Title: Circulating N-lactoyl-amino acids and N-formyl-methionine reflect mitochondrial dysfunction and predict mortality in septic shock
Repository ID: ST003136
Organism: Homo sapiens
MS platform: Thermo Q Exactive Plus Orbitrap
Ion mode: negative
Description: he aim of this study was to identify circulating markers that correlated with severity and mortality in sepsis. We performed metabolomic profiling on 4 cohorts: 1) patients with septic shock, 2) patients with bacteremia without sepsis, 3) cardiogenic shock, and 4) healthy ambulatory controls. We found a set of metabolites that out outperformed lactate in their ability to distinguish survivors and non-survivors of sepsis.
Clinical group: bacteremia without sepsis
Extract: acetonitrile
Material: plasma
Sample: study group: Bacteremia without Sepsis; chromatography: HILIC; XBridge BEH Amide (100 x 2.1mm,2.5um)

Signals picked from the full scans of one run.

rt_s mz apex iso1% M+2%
155 198.966 1.2e5 - -
155 220.945 1.1e5 - -
155 88.004 1.1e5 - -
155 159.066 1.0e5 - -
155 204.913 9.7e4 - -
155 172.098 9.2e4 - -
155 147.030 8.7e4 - -
155 471.243 7.0e4 - -
155 228.932 6.9e4 - -
155 213.086 6.7e4 - -
155 265.145 6.2e4 - -
155 349.168 6.1e4 46 -
155 247.059 6.1e4 - -
155 286.974 6.1e4 - -
155 223.020 5.6e4 - -
155 199.007 5.3e4 - -
155 202.109 4.8e4 - -
155 286.917 4.5e4 - -
155 262.955 4.4e4 - -
155 169.087 3.9e4 - -
155 469.227 3.8e4 - -
155 127.004 3.6e4 - -
155 302.948 3.3e4 - -
155 261.044 3.2e4 - -
155 225.077 3.2e4 - -
155 294.904 3.0e4 - -
155 144.976 2.9e4 - -
155 229.966 2.8e4 - -
155 201.020 2.8e4 - -
155 161.082 2.7e4 - -
155 78.967 2.5e4 - -
155 185.082 2.4e4 - -
155 230.103 2.4e4 - -
155 275.036 2.4e4 - -
155 179.035 2.4e4 - -
155 180.992 2.4e4 - -
155 775.680 2.3e4 - -
156 127.999 3.7e5 5 -
156 189.113 1.6e5 - -
156 114.934 1.5e5 - -
156 102.020 9.8e4 - -
156 115.945 9.4e4 - -
156 100.988 7.4e4 - -
156 162.960 7.3e4 - -
156 157.051 7.2e4 - -
156 170.082 6.9e4 - -
156 200.986 6.8e4 - -
156 192.067 6.1e4 - -
156 285.207 5.6e4 - -
156 156.001 5.5e4 - -
156 289.617 5.3e4 - -
156 122.968 5.1e4 - -
156 179.072 4.5e4 - -
156 197.994 3.8e4 - -
156 180.952 3.8e4 - -
156 253.108 3.6e4 - -
156 187.098 3.6e4 - -
156 201.113 3.5e4 - -
156 208.062 3.4e4 - -
156 77.970 3.3e4 - -
156 242.104 3.3e4 - -
156 201.077 3.3e4 - -
156 81.991 3.2e4 - -
156 530.310 2.9e4 - -
156 499.292 2.6e4 - -
156 114.056 2.6e4 - -
156 123.045 2.5e4 - -
156 154.051 2.3e4 - -
158 149.028 6.0e5 7 5
158 117.929 3.2e5 8 -
158 100.986 1.2e5 - -
158 164.978 1.2e5 - -
158 214.145 1.1e5 - -
158 158.950 1.1e5 - -
158 112.004 5.8e4 - -
158 187.055 5.2e4 - -
158 180.034 4.8e4 - -
158 470.289 4.3e4 - -
158 237.062 4.2e4 - -
158 143.035 4.1e4 - -
158 173.057 2.9e4 - -
158 281.052 2.9e4 - -
158 220.046 2.9e4 - -
158 160.936 2.8e4 - -
158 108.021 2.6e4 - -
158 112.015 2.6e4 - -
159 118.041 4.2e5 - -
159 194.906 1.9e5 - -
159 514.285 1.1e5 34 -
159 173.082 7.6e4 - -
159 274.977 4.7e4 - -
159 407.281 4.6e4 - -
159 241.120 3.7e4 - -
159 195.906 3.5e4 - -
159 186.934 3.4e4 - -
159 277.986 3.3e4 - -
159 283.192 3.3e4 - -
159 116.063 3.1e4 - -
159 207.989 2.6e4 - -
159 126.020 2.6e4 - -
159 158.046 2.6e4 - -
159 127.077 2.5e4 - -
159 300.068 2.5e4 - -
159 658.361 2.2e4 - -
160 219.037 6.2e5 - -
160 113.025 5.6e5 6 -
160 131.035 3.1e5 - -
160 96.970 2.9e5 - -
160 221.035 2.1e5 - -
160 136.052 1.9e5 - -
160 208.935 1.9e5 - -
160 190.994 1.6e5 - -
160 194.004 1.2e5 - -
160 149.046 1.2e5 - -
160 183.061 1.1e5 - -
160 98.967 1.1e5 - -
160 89.043 8.4e4 - -
160 74.024 8.2e4 - -
160 171.066 6.6e4 - -
160 173.039 5.3e4 - -
160 71.050 5.3e4 - -
160 161.056 4.6e4 - -
160 142.996 4.4e4 - -
160 99.046 4.3e4 - -
160 105.019 4.3e4 - -
160 271.077 4.2e4 - -
160 117.013 4.0e4 - -
160 121.033 3.9e4 - -
160 167.035 3.8e4 - -
160 184.986 3.3e4 - -
160 203.129 3.3e4 - -
160 204.978 3.1e4 - -
160 537.251 2.8e4 - -
160 511.219 2.8e4 - -
160 227.005 2.8e4 - -
160 192.973 2.3e4 - -
160 108.030 2.3e4 - -
161 117.051 9.3e4 - -
161 151.993 6.5e4 - -
161 87.035 4.9e4 - -
161 122.025 3.3e4 - -
161 274.087 3.1e4 - -
161 209.978 2.9e4 - -
161 216.034 2.5e4 - -
161 87.002 2.5e4 - -
161 117.097 2.5e4 - -
161 304.002 2.3e4 - -
161 230.929 2.3e4 - -
161 89.035 2.3e4 - -
163 90.022 1.3e5 - -
163 570.342 1.1e5 27 -
163 125.900 5.5e4 - -
163 90.009 5.4e4 - -
163 140.047 5.1e4 - -
163 268.067 4.6e4 - -
163 209.068 4.0e4 - -
163 119.068 3.8e4 - -
163 117.061 3.6e4 - -
163 243.082 3.6e4 - -
163 206.968 3.4e4 - -
163 220.887 3.4e4 - -
163 277.096 2.5e4 - -
163 226.067 2.4e4 - -
164 215.990 4.7e4 - -
164 234.048 4.1e4 - -
164 245.232 2.8e4 - -
164 240.010 2.4e4 - -
165 154.062 9.2e4 - -
165 349.243 5.6e4 - -
165 310.015 3.3e4 - -
165 175.025 2.5e4 - -
165 260.064 2.3e4 - -
165 210.072 2.3e4 - -
167 90.047 5.1e4 - -
167 265.057 4.4e4 - -
167 212.981 4.3e4 - -
167 149.975 2.6e4 - -
167 197.022 2.4e4 - -
168 125.036 2.7e5 7 -
168 227.087 2.2e5 - -
168 167.066 1.9e5 - -
168 203.043 1.3e5 - -
168 317.099 8.5e4 - -
168 117.059 7.7e4 - -
168 87.036 6.2e4 - -
168 228.028 5.5e4 - -
168 221.067 5.5e4 - -
168 205.040 4.8e4 - -
168 90.010 4.4e4 - -
168 211.056 3.8e4 - -
168 117.098 3.7e4 - -
168 117.050 3.4e4 - -
168 348.104 3.1e4 - -
168 199.038 2.7e4 - -
168 230.025 2.4e4 - -
168 141.023 2.3e4 - -
169 257.078 6.6e5 10 -
169 143.108 5.9e5 9 -
169 200.017 5.2e5 - -
169 197.007 3.3e5 - -
